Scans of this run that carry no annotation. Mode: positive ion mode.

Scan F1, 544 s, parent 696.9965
++ [5-20%]:
677.4692	215.1676	506.3415	331.2087	349.2564	390.2513	680.4708	676.5267	314.2059
+++ [20-50%]:
233.1764	694.4606	371.2445	448.2988	622.4240	679.4686	695.4568	621.4169
++++ [above 50% of base peak]:
447.2926	693.4602	563.3781	389.2506	505.3300

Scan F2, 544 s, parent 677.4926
++ [5-20%]:
411.3564	340.2772	309.2305	386.2991	349.2747	576.5159	617.3953	339.2925	413.3455	363.1499
+++ [20-50%]:
367.2943	674.4479	233.1775	663.5533	377.3139	395.3235	615.3964	396.3371	368.2831
++++ [above 50% of base peak]:
385.3051	675.4675	403.3170

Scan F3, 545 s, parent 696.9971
++ [5-20%]:
238.0868	679.4649	694.4678	361.3275	234.1801	313.1991	599.5031	309.2248	255.1554	371.2381	429.2833	620.4261	622.4268	549.3496
+++ [20-50%]:
505.3374	563.3815	621.4220	389.2500	233.1739	564.3793
++++ [above 50% of base peak]:
360.3226	447.2896

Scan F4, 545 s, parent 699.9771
+ [below 5%]:
372.2482	362.3373	680.4736	313.1926	445.2960	600.5118
++ [5-20%]:
389.2543	563.3797	505.3337	361.3311	447.2892	621.4110	331.2085	561.4819	679.4595	390.2555	506.3402	186.1220
++++ [above 50% of base peak]:
360.3234	699.9743

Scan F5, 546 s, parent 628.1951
++ [5-20%]:
300.0599	357.0634	303.0182	226.0454	266.1322	373.0785	227.0238	207.0323	361.0298	343.0047	341.0207	281.0534	360.0323
+++ [20-50%]:
285.0113	359.0280	356.0715	225.0457	266.9987	286.0099
++++ [above 50% of base peak]:
355.0691	299.0595	223.0632

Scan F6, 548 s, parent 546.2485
+ [below 5%]:
396.1453	379.2671	489.3153	491.1920	323.1980	396.1709	533.3508	391.2809	175.1091	181.0465	351.2705	356.1313	365.2482
++ [5-20%]:
293.1713	377.1878	534.3397
+++ [20-50%]:
232.1770	546.2484	490.1866
++++ [above 50% of base peak]:
231.1732

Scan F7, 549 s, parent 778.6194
+ [below 5%]:
297.1748	339.3416
++ [5-20%]:
338.3409	296.1732	277.1605
+++ [20-50%]:
295.1721
++++ [above 50% of base peak]:
184.0737

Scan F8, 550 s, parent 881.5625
+ [below 5%]:
297.1750
++ [5-20%]:
296.1741	277.1600	278.1633
++++ [above 50% of base peak]:
295.1722

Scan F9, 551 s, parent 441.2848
+ [below 5%]:
248.0663	297.1650	183.0559	271.1903	374.1408	425.2353	203.1412	240.0961	180.0562	438.4659
++ [5-20%]:
296.1739	279.1628	243.1768	204.1562	232.0187	198.1476	217.1592	328.3478
+++ [20-50%]:
179.0520	278.1604
++++ [above 50% of base peak]:
277.1609	295.1705

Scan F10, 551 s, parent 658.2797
++ [5-20%]:
603.2120	413.2526	554.2179	296.2054	491.2873	225.1289	578.4766	217.1568	599.4314	280.1769	435.2308	325.3113	445.2539	600.4438	221.0926	465.3437	387.2316	405.1131	466.2177
+++ [20-50%]:
658.2854	404.1116
++++ [above 50% of base peak]:
295.2056

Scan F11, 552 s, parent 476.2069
++ [5-20%]:
372.1432	317.0886	422.0673	421.1347	167.9919	277.1998	183.1213	294.2431	240.7434	313.2177	199.9670	201.0950	309.2153	235.1185	233.0951
+++ [20-50%]:
260.0170	474.4091
++++ [above 50% of base peak]:
239.1400	476.2076	364.0796	420.1436	240.1517

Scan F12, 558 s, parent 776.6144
++ [5-20%]:
184.0725	575.5048	301.1370	576.5061	386.3388
+++ [20-50%]:
414.2697
++++ [above 50% of base peak]:
413.2652

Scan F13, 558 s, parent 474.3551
+ [below 5%]:
248.0946
++ [5-20%]:
392.2971	350.2283	472.3405	242.1968	393.0314	405.3049	364.3557	413.2819	365.2531	415.1706	392.0405	392.9879	395.1994	372.1695	199.1083	307.2216	360.2073	400.3195	237.0575
+++ [20-50%]:
362.2283
++++ [above 50% of base peak]:
474.3527

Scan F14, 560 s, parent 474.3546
++ [5-20%]:
361.1901	443.3185	361.2291	248.0935	411.0550	184.1707	373.0092	400.2711	362.1883	287.1438	360.2073	301.1786	272.2106	326.2069	244.2070	309.2234	415.2086	239.1114	247.2245
+++ [20-50%]:
362.2308	305.1266
++++ [above 50% of base peak]:
474.3513

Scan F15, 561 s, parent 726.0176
++ [5-20%]:
583.4716	663.4880	723.3919	288.1561	414.2608	343.1990	477.3234	722.5133	585.4855	335.1386	313.2598
+++ [20-50%]:
337.1063	505.3344	447.2910	233.1740	621.4073	389.2473	361.2121	365.3633
++++ [above 50% of base peak]:
589.5548	364.3528	413.2668

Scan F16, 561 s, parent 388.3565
++ [5-20%]:
249.2570	181.1534	262.2184	182.1494	233.2334	185.0789	278.0702	272.2463	306.1881	234.1939	386.2723	175.1440	235.2298
+++ [20-50%]:
264.2299	306.2731	299.0626	289.2561	231.2058	308.2957	173.1396	180.1407
++++ [above 50% of base peak]:
388.3584

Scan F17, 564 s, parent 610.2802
+ [below 5%]:
189.1288	554.2155
++ [5-20%]:
610.2803	217.1589	356.1129	443.2914	281.1530
+++ [20-50%]:
296.2071
++++ [above 50% of base peak]:
295.2050

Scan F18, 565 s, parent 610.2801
+ [below 5%]:
554.2168	189.1270
++ [5-20%]:
296.2094	610.2817	356.1137	443.2936	217.1585	281.1540
++++ [above 50% of base peak]:
295.2050

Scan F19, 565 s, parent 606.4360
+ [below 5%]:
289.0847	323.1663	277.1650	276.2623	554.2165	312.3388	476.3645	547.2885
++ [5-20%]:
443.2989	434.2929	322.1619	281.1551	258.1498	356.1146	336.1797	235.1359	189.1268	606.4283	217.1607	217.1205
+++ [20-50%]:
276.1587
++++ [above 50% of base peak]:
295.2055

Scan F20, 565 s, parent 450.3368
+ [below 5%]:
207.9888	337.2086	182.1147	391.3073	291.0570	448.3839	243.1421	309.1645	358.2653	447.3060	229.1586	233.1853	324.2288	368.0998	434.3069	330.2498	371.1609	218.1511	191.1377
++ [5-20%]:
369.2605
+++ [20-50%]:
368.2587
++++ [above 50% of base peak]:
450.3364

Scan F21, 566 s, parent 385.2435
+ [below 5%]:
194.0636	276.1195
++ [5-20%]:
274.1379	200.8656	268.0005	290.1576	349.0633	196.1790	241.1316	272.1279
++++ [above 50% of base peak]:
273.1176

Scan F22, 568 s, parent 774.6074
++ [5-20%]:
259.2413	558.5246	295.2793	719.5203	594.5527	223.2085	185.0799	239.2371	411.3670	374.2000	590.5156	746.5029	508.1931
+++ [20-50%]:
576.5137	294.2804	277.2550	276.2684	282.2769	577.5334	300.2918
++++ [above 50% of base peak]:
575.5046	184.0745

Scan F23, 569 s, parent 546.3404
++ [5-20%]:
321.1265	192.1444	174.1270	356.2021	193.1512	357.1643	377.1813	265.0608	461.1914	202.1537	232.1373	221.0996	297.1261	372.2058	260.0801	251.0455
+++ [20-50%]:
371.2038	207.1061	175.1116	546.3420
++++ [above 50% of base peak]:
206.0990	191.1441

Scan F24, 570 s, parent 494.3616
+ [below 5%]:
216.1011	477.3649	274.1442	246.1109	406.2741	368.2878	368.2239	244.1120	260.1262	425.2862	369.2967	192.0977	491.3217	228.1068	262.1809
++ [5-20%]:
424.2834	476.3480	241.1987	406.3159	371.2407	370.2369
++++ [above 50% of base peak]:
494.3640

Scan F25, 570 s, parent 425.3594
+ [below 5%]:
174.1297	202.1189	230.1848	423.3642	258.1865	166.9826	257.2294	185.1217	314.1908	201.0389	382.2661	370.3399	237.1326	261.1586	303.1201	335.0081	343.2252
++ [5-20%]:
372.1444	191.1437	260.0226
+++ [20-50%]:
316.0805
++++ [above 50% of base peak]:
425.3619

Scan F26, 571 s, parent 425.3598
+ [below 5%]:
257.2285	187.1081	202.1183	299.1680	280.9951	191.1814	240.1518	268.1020	296.2579	245.1510	406.4077	214.1255	317.0921
++ [5-20%]:
191.1398	260.0230	206.0090	212.1582	203.1227	316.2345
+++ [20-50%]:
372.1425
++++ [above 50% of base peak]:
425.3586	316.0819

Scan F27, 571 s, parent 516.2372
++ [5-20%]:
413.1829	223.1122	251.0427	279.1724	293.1967	278.1659	356.1148	516.2396	459.1600	233.0911	209.1272	513.4239	223.1655	350.2476	265.2022	189.1284	249.1367	223.1396
+++ [20-50%]:
238.1292	349.2513
++++ [above 50% of base peak]:
237.1281	412.1758

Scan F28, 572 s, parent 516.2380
++ [5-20%]:
514.4053	279.1708	189.1294	254.1189	414.1760	309.2801	416.2994
+++ [20-50%]:
356.1165	516.2360	238.1345	309.1871	458.1589	237.1809	278.1681	358.1188	203.0914
++++ [above 50% of base peak]:
237.1263	251.0471	404.1168	349.2532	412.1789	293.1888

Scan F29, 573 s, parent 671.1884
+ [below 5%]:
448.1391	356.1153
++ [5-20%]:
506.2039	330.0972	314.0642
+++ [20-50%]:
505.2072
++++ [above 50% of base peak]:
504.2008

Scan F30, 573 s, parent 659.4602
++ [5-20%]:
269.1486	279.1533	221.0889	293.1569	335.1956	618.3307	442.2910	501.5020	487.3366	503.1990	277.2137	601.5032	281.1038	280.0936	451.3503
+++ [20-50%]:
223.1466	577.4606	206.1851	547.3344	465.3301
++++ [above 50% of base peak]:
659.4648	599.4363

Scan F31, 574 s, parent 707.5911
+++ [20-50%]:
225.0648	563.5006	705.4613	411.3546	361.0270	393.3004	520.1923	357.0684	365.3174	589.5020	431.0832	577.3268	412.3238	705.5425	597.3951	362.0776
++++ [above 50% of base peak]:
411.3207	707.5965	429.3276	358.0641	564.5107	356.0651

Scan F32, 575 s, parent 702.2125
++ [5-20%]:
341.0179	360.0273	429.0875	281.0509	563.5071	267.0002	301.0574	373.0806	224.0659	361.0219	300.0602	371.0991	268.9779	342.0226
+++ [20-50%]:
356.0692	299.0603	223.0630	357.0661	285.0071	225.0425
++++ [above 50% of base peak]:
355.0683	359.0279

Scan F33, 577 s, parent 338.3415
+ [below 5%]:
243.0129	168.0055
++ [5-20%]:
222.1381	170.9949	214.2146	225.1304	336.2601	280.1198	224.1372	308.2929	336.3215	320.3256	257.2579
++++ [above 50% of base peak]:
256.2631	338.3441

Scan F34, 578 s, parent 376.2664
+ [below 5%]:
231.1603	296.1924
++ [5-20%]:
295.1904
++++ [above 50% of base peak]:
294.1877	376.2651

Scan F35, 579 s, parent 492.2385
++ [5-20%]:
349.1282	492.2428	214.0670	319.0965	212.0504	439.3064	240.0793	335.2212	368.3956	455.1814	359.2403	318.7986	359.2191	204.0599	429.3077
+++ [20-50%]:
357.2243	202.0702	358.2279	211.1150	318.0930	347.1353
++++ [above 50% of base peak]:
346.1261

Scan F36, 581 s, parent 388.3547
+ [below 5%]:
229.1786
++ [5-20%]:
305.1797	386.2860	282.0428	304.2152	305.2144	284.1234	257.9759	385.2325	314.1206	305.1026
+++ [20-50%]:
388.3603	306.1704
++++ [above 50% of base peak]:
304.1757	386.2506

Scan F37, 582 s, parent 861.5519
++ [5-20%]:
731.4131	581.2325	675.3481	564.2300	529.3082	676.3610	732.4161	583.3587	800.5197	620.2924	473.2493	677.3528	787.4838
+++ [20-50%]:
528.3053	619.2916	472.2400	416.1764	861.5621	563.2282
++++ [above 50% of base peak]:
415.1742	527.2986	471.2365

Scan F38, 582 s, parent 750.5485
+ [below 5%]:
605.5537	606.5554	388.3533	334.1721	496.3160	184.0803	387.3510	607.5507	709.4853
++++ [above 50% of base peak]:
750.5475

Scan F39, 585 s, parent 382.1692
+ [below 5%]:
297.2991	296.2926	165.9767	380.3096	340.3911	248.1248	255.1735	224.2062	190.1272
++ [5-20%]:
201.9581	200.9682	380.3847	166.9822	283.0621	262.0123	184.0688
++++ [above 50% of base peak]:
199.9664

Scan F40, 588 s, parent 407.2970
+ [below 5%]:
207.0852	223.1077	225.1694	179.0502	193.0661	390.2990	405.3201	215.1758	243.1775	219.0961	391.2731
++ [5-20%]:
187.1102	389.2878	188.1218	277.1663	222.1043	181.0664	235.1160	189.1221	333.2242
+++ [20-50%]:
407.2968
++++ [above 50% of base peak]:
221.0998

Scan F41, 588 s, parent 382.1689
+ [below 5%]:
297.2975
++ [5-20%]:
201.9653	166.9857	200.9691	165.9765
++++ [above 50% of base peak]:
199.9655

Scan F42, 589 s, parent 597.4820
++ [5-20%]:
279.2304	218.1159	319.2243	595.4579	190.1210	213.1642	254.1356	282.1686	220.0973	489.3092	332.2121	192.1044	265.1249	369.1901	376.1815	210.1256	402.3449	253.0704
+++ [20-50%]:
192.1389	236.1289	282.1361
++++ [above 50% of base peak]:
264.1226

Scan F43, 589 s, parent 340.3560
+ [below 5%]:
184.0784	238.2532
++ [5-20%]:
338.3365	303.3154	175.1342	313.3351
+++ [20-50%]:
257.2637
++++ [above 50% of base peak]:
256.2637	340.3605

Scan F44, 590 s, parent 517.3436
+ [below 5%]:
335.2071	350.1035	292.1330	363.2657	386.0700	277.2166	254.1526
++ [5-20%]:
364.1733	308.1108	252.0521	377.1891	407.2404	419.2361	420.2522	325.1158	515.3727	468.3315	284.2052	279.1799
+++ [20-50%]:
251.0447
++++ [above 50% of base peak]:
363.1701	307.1112

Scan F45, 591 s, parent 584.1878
++ [5-20%]:
418.2013	282.1844	307.1200	419.1928	581.3783	222.2215	420.1950	582.2467	470.2808	264.1182	338.1327	568.3293	298.2881	326.2550	182.0054	185.1022	203.0774	221.0782	358.3458
+++ [20-50%]:
335.1227	245.1125
++++ [above 50% of base peak]:
417.2018

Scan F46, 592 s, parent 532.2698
++ [5-20%]:
307.1084	530.4904	478.2071	251.0441	269.0685	260.0168	168.9931	298.2574	316.1631	356.1989	367.3369	295.2013	529.5309	261.0146	180.1366
+++ [20-50%]:
316.0815	197.0938	239.1415	477.2023
++++ [above 50% of base peak]:
532.2712	476.2078	363.1700

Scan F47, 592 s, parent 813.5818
+++ [20-50%]:
381.1692	737.5073	184.0732	601.5176	177.1167	811.5245	811.5945	604.5492	738.5108	795.5543	733.5502	644.5305
++++ [above 50% of base peak]:
643.5220	505.3354	233.1731	679.4593	447.2990	380.1685	603.5380	390.2534	186.1257	621.4077

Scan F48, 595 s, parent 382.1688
+ [below 5%]:
300.3235	166.9881	380.3321	201.9594	245.0302	165.9783	200.0001	366.3730	268.0381
++ [5-20%]:
380.3849	200.9749
+++ [20-50%]:
299.3126
++++ [above 50% of base peak]:
298.3102	199.9659

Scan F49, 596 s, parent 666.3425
+ [below 5%]:
217.1574	500.3589	385.3150	554.2131	664.4622	396.4036	551.3147
++ [5-20%]:
356.1151	499.3576	610.2868	247.2075	404.1144	369.3116	611.2817	358.1157	316.0824	353.2765	191.1440	338.2192
+++ [20-50%]:
352.2719
++++ [above 50% of base peak]:
351.2689	666.3449

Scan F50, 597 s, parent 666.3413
++ [5-20%]:
499.3694	191.1389	352.2661	254.2489	369.3163	358.1210	404.1131	301.2729	356.0547	499.2715	495.2491	215.1200	506.2132	367.2954	404.1453	321.2391	396.2353	569.4711
+++ [20-50%]:
356.1153	664.4818
++++ [above 50% of base peak]:
351.2679	666.3427

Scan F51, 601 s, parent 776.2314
++ [5-20%]:
357.0698	371.1009	360.0281	225.0424	719.5128	281.0490	341.0238	300.0614	361.0255	430.0893	358.0640	720.5148	415.0369	342.0171
+++ [20-50%]:
299.0614	359.0284	184.0732	356.0706	223.0627	285.0091	429.0878
++++ [above 50% of base peak]:
355.0694

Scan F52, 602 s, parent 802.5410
++ [5-20%]:
745.4835	741.5449	293.1068	620.7075	349.1627	589.5123	549.4010	265.1108	747.4687	600.5138	239.0959	309.0973	467.1129
+++ [20-50%]:
621.4900	743.4675	311.1098	620.4700	623.5075	597.4811	742.5292
++++ [above 50% of base peak]:
619.4674	802.5443

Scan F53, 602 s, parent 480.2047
++ [5-20%]:
197.1359	183.0851	197.9581	284.2808	203.1430	263.0701	187.1512	240.2416	311.3117	281.7916	167.9944	226.2183	478.3419	251.1882	428.2561	204.1381	316.0788	362.3792
+++ [20-50%]:
397.4231	478.4933
++++ [above 50% of base peak]:
396.4217	480.2039

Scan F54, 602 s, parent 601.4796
++ [5-20%]:
257.2231	557.5035	173.1340	199.1200	269.2296	319.2197	393.3192	193.1219	296.1988	541.4375	321.2305	363.1054	187.1559	259.1999	410.2658	186.1004	274.1583	243.2273	175.0218	317.2145	177.0901
++++ [above 50% of base peak]:
601.4813

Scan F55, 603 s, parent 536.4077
++ [5-20%]:
506.4086	265.0651	283.2825	534.5563	391.1998	286.1794	366.2436	431.9301	295.1783
+++ [20-50%]:
384.2535	373.1759	436.3148	251.0486	455.3410	234.1113	254.2430	406.3112	385.2589
++++ [above 50% of base peak]:
454.3300	291.0977	282.2803	536.4014

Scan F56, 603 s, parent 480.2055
+ [below 5%]:
291.2361	199.9680	204.1494	226.2217	233.2370	308.1908	273.2575	355.0840	398.4250	200.9440	398.4516	210.0072	464.4222	168.9908	200.1952
++ [5-20%]:
313.2183	480.2047	295.2053	203.1436
+++ [20-50%]:
397.4229	478.4955
++++ [above 50% of base peak]:
396.4180

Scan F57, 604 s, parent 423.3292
+ [below 5%]:
367.2669	421.2378	311.1974	312.2034	261.2137	421.3045	307.2020	341.2883
++ [5-20%]:
293.1891	181.0704	238.1341	336.2404	195.0828	203.1431	405.3211	224.1172	295.2002	349.2516
+++ [20-50%]:
237.1321	223.1158	335.2379
++++ [above 50% of base peak]:
423.3291

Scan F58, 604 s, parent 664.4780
++ [5-20%]:
440.2269	550.3706	295.2125	278.1428	492.3376	296.2041	262.1391	193.1212	496.2668	436.2635	336.2126	334.2015	385.3055	661.4587	311.2949	551.3223	381.2091	304.2316
+++ [20-50%]:
662.5019	552.3497	553.3553
++++ [above 50% of base peak]:
664.4797

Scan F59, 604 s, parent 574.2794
+++ [20-50%]:
391.2030	195.1176	302.2162	525.5145	329.1896	404.2862	340.1718	449.2378	448.2433	224.1655	249.2553
++++ [above 50% of base peak]:
432.1413	251.0503	237.1257	433.1480	265.1609	377.1854	272.0576	517.3505	265.0621	292.1726	326.0627

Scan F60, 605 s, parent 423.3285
+ [below 5%]:
181.0688	265.1916	421.2096	182.0747	314.2285	305.1289
++ [5-20%]:
237.1349	311.2074	195.0836	243.2097	335.3357	257.2243	209.1381	336.2462	202.1799	310.9936	255.1253	251.1451
+++ [20-50%]:
223.1136	293.1982	335.2390
++++ [above 50% of base peak]:
423.3279

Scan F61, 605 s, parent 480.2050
+ [below 5%]:
197.9458	228.2315
++ [5-20%]:
480.2046	295.2071
+++ [20-50%]:
397.4190	478.4972
++++ [above 50% of base peak]:
396.4206

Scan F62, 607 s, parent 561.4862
++ [5-20%]:
389.2441	504.3489	191.1399	373.2037	559.3873	317.2835	255.2164	557.4008	280.2650	175.1120	438.7762	309.2068	499.3529	503.3357	315.1724	195.1580	281.2915
+++ [20-50%]:
502.3362	251.0421	353.2345	501.3483
++++ [above 50% of base peak]:
262.2505

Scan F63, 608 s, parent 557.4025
++ [5-20%]:
427.2732	231.1743	191.1418	445.2718	262.2526	371.2259	503.3392	352.2388	275.2703	554.3907	282.1568	187.1382	387.0903	355.0884	370.1942	473.3499	353.2524
+++ [20-50%]:
502.3418	557.4052	351.2386	247.2071
++++ [above 50% of base peak]:
501.3405

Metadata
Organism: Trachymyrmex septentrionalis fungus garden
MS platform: maXis
Sample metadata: method: C18 reversed phase, ESI, maXis Q-TOF; extract: dichloromethane/methanol; material: fungus garden
Dataset: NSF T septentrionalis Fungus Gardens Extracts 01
